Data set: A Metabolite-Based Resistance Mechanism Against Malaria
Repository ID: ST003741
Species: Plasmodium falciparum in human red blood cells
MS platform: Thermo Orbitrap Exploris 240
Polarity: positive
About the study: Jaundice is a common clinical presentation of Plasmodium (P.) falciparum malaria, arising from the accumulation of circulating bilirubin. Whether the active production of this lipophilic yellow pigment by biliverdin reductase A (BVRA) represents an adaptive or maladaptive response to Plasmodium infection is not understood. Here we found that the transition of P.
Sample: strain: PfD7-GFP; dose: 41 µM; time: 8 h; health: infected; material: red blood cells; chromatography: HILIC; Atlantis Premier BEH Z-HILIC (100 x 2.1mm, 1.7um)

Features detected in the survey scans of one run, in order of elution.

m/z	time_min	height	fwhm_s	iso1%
838.3308	15.65	3.6e5	12	-
298.1867	15.65	2.7e5	8	-
889.0555	15.65	2.6e5	17	-
795.6826	15.65	2.5e5	6	-
805.4748	15.65	2.5e5	14	-
837.8848	15.65	2.1e5	20	-
850.5586	15.65	1.8e5	25	-
842.9992	15.65	1.5e5	22	-
895.7013	15.65	1.5e5	8	-
800.5765	15.65	1.5e5	9	-
836.8880	15.65	1.5e5	19	165
889.9986	15.67	4.4e5	5	-
896.7610	15.67	3.9e5	6	-
885.4647	15.67	2.4e5	9	-
813.1621	15.67	2.1e5	10	-
886.3503	15.67	1.8e5	29	-
885.4080	15.67	1.4e5	14	-
98.9613	15.67	1.1e5	10	-
759.6017	15.68	3.6e5	12	72
894.2303	15.68	3.2e5	40	-
797.7369	15.68	2.7e5	21	-
837.4393	15.68	1.7e5	7	-
759.9983	15.68	1.6e5	9	-
759.6508	15.70	3.6e5	8	-
799.6327	15.70	2.8e5	18	-
756.9500	15.70	2.0e5	7	-
887.5849	15.70	1.5e5	6	-
796.5784	15.71	1.9e5	10	-
839.4974	15.71	1.7e5	14	-
798.6315	15.71	1.7e5	28	-
802.5258	15.71	1.6e5	6	-
487.2123	15.71	1.5e5	5	-
805.5811	15.73	4.4e5	4	-
721.4301	15.73	4.2e5	14	-
794.6834	15.73	4.1e5	15	-
805.4229	15.73	2.8e5	12	-
838.2748	15.73	2.1e5	18	-
892.4692	15.73	2.1e5	19	-
836.9403	15.73	2.0e5	6	-
813.0039	15.73	1.4e5	6	-
794.9454	15.74	3.3e5	9	-
798.4207	15.74	3.3e5	8	-
756.4996	15.74	2.9e5	6	-
798.2624	15.74	2.9e5	13	-
794.9984	15.74	2.7e5	18	-
795.8415	15.74	1.6e5	9	-
755.1486	15.74	1.5e5	7	-
836.3857	15.74	1.4e5	15	-
813.0557	15.74	1.4e5	6	-
838.7761	15.76	6.2e5	20	-
723.2868	15.76	3.0e5	33	-
88.5854	15.76	1.0e5	17	-
891.8221	15.77	5.8e5	8	-
723.3350	15.77	4.3e5	10	-
794.0495	15.77	3.7e5	18	-
890.1749	15.77	3.7e5	23	-
798.4736	15.77	3.6e5	19	-
887.9976	15.77	3.4e5	53	-
758.0008	15.77	3.2e5	9	-
799.8390	15.77	3.1e5	19	-
888.4095	15.77	2.7e5	10	-
802.4709	15.77	2.7e5	24	-
813.2678	15.77	2.2e5	12	-
842.8878	15.79	4.8e5	7	-
838.1074	15.79	4.7e5	18	-
837.9404	15.79	4.1e5	6	53
850.5031	15.79	3.7e5	11	-
795.9991	15.79	3.5e5	12	-
794.5245	15.79	3.4e5	6	73
885.5779	15.79	3.1e5	28	-
839.2768	15.79	3.1e5	19	-
800.3129	15.79	2.9e5	8	-
885.7428	15.79	2.8e5	4	-
795.2098	15.79	2.8e5	8	-
636.1436	15.79	2.4e5	14	-
891.7635	15.81	6.0e5	14	-
887.9382	15.81	4.7e5	6	56
858.2252	15.81	4.5e5	7	-
838.5533	15.81	4.5e5	7	-
666.0691	15.81	3.6e5	12	-
846.4409	15.81	3.2e5	12	-
850.1135	15.81	3.1e5	6	163
794.1540	15.81	2.9e5	7	-
890.2929	15.81	2.9e5	8	-
837.2759	15.81	2.6e5	19	-
93.4944	15.81	2.5e5	62	-
837.3842	15.81	2.5e5	6	-
896.4074	15.81	2.4e5	30	-
858.1141	15.81	2.4e5	23	-
892.3500	15.81	2.2e5	13	-
845.7182	15.81	2.2e5	23	-
74.0599	15.81	1.6e5	309	-
503.3179	15.81	1.6e5	5	-
93.5068	15.81	1.6e5	29	-
669.0775	15.81	1.4e5	9	-
802.0502	15.81	1.3e5	6	-
889.5273	15.82	5.5e5	14	-
844.6068	15.82	5.1e5	7	-
888.0562	15.82	4.8e5	8	-
891.2947	15.82	4.7e5	11	-
857.5686	15.82	4.7e5	12	-
840.2212	15.82	4.3e5	9	84
844.2183	15.82	4.2e5	11	-
757.7016	15.82	4.2e5	6	-
93.4821	15.82	4.1e5	64	-
847.1080	15.82	3.7e5	13	-
802.4180	15.82	3.5e5	63	-
888.9976	15.82	3.3e5	5	-
888.4676	15.82	2.8e5	35	-
170.1171	15.82	2.6e5	126	-
846.5520	15.82	2.3e5	5	-
805.4766	15.82	2.2e5	17	-
836.0513	15.82	2.1e5	11	-
858.0585	15.82	2.1e5	4	-
892.4097	15.82	1.8e5	18	-
651.1144	15.82	1.8e5	7	-
835.9408	15.82	1.7e5	8	118
885.2922	15.82	1.6e5	11	248
885.3485	15.82	1.5e5	6	-
68.2406	15.82	1.5e5	5	-
98.9940	15.82	1.5e5	8	-
889.7033	15.84	6.3e5	18	-
888.1735	15.84	6.1e5	20	43
796.1573	15.84	6.0e5	7	-
893.3515	15.84	5.5e5	10	60
887.2896	15.84	4.7e5	7	-
839.1079	15.84	4.4e5	9	82
846.7177	15.84	4.1e5	12	-
228.1953	15.84	4.0e5	182	-
887.7622	15.84	3.5e5	7	-
894.4654	15.84	3.4e5	18	52
837.2192	15.84	3.3e5	14	-
93.4697	15.84	3.2e5	68	-
813.1094	15.84	2.6e5	15	-
842.9433	15.84	2.5e5	14	-
838.3893	15.84	2.5e5	7	-
98.9875	15.84	2.3e5	14	-
307.0826	15.84	2.1e5	5	-
894.5825	15.84	1.8e5	6	-
882.4672	15.84	1.7e5	10	-
850.2802	15.85	6.3e5	6	-
794.7883	15.85	5.7e5	8	-
838.0513	15.85	5.5e5	7	-
892.9975	15.85	4.7e5	18	63
759.2511	15.85	4.4e5	8	-
850.1696	15.85	3.8e5	14	-
843.1096	15.85	3.7e5	35	168
802.2611	15.85	3.2e5	18	-
779.4259	15.85	3.2e5	19	-
887.1146	15.85	3.2e5	6	-
93.4882	15.85	3.1e5	77	-
756.5504	15.85	2.7e5	17	-
758.3499	15.85	2.6e5	5	-
757.8005	15.85	2.6e5	6	-
98.9810	15.85	2.5e5	13	-
779.6993	15.85	2.5e5	22	-
837.1641	15.85	2.5e5	12	-
98.9744	15.85	2.4e5	19	-
888.8213	15.85	2.3e5	12	-
98.9613	15.85	2.3e5	20	-
889.2898	15.85	2.1e5	9	-
832.2697	15.85	1.8e5	8	-
798.6844	15.85	1.8e5	8	-
93.4574	15.85	1.7e5	71	-
893.2342	15.87	5.8e5	45	-
840.2764	15.87	5.7e5	33	107
890.3519	15.87	5.6e5	12	-
892.1753	15.87	5.4e5	8	-
889.5862	15.87	5.0e5	13	-
850.3366	15.87	4.6e5	11	-
756.4006	15.87	4.4e5	10	-
802.3645	15.87	4.3e5	11	-
837.3305	15.87	4.3e5	7	-
887.4673	15.87	4.1e5	9	-
839.3311	15.87	4.0e5	15	77
759.0478	15.87	3.5e5	7	-
896.2901	15.87	3.3e5	8	-
840.7770	15.87	3.2e5	11	-
896.3467	15.87	3.0e5	10	-
802.2066	15.87	2.5e5	12	-
98.9679	15.87	2.4e5	19	-
892.5273	15.87	2.4e5	9	-
839.4987	15.87	2.2e5	7	94
894.5234	15.87	2.2e5	9	-
188.1276	15.87	2.1e5	43	-
882.4073	15.87	2.0e5	12	-
896.8808	15.87	1.9e5	6	-
98.9548	15.87	1.7e5	13	-
892.8795	15.88	4.8e5	9	-
893.9359	15.88	4.6e5	25	-
779.6084	15.88	4.4e5	23	-
721.4781	15.88	4.2e5	21	-
893.7014	15.88	4.1e5	12	-
887.1726	15.88	4.0e5	10	-
844.6618	15.88	3.7e5	19	-
802.3119	15.88	3.5e5	23	-
890.1161	15.88	3.5e5	22	-
839.1653	15.88	3.3e5	10	92
805.5816	15.88	3.2e5	16	-
756.4502	15.88	3.1e5	15	-
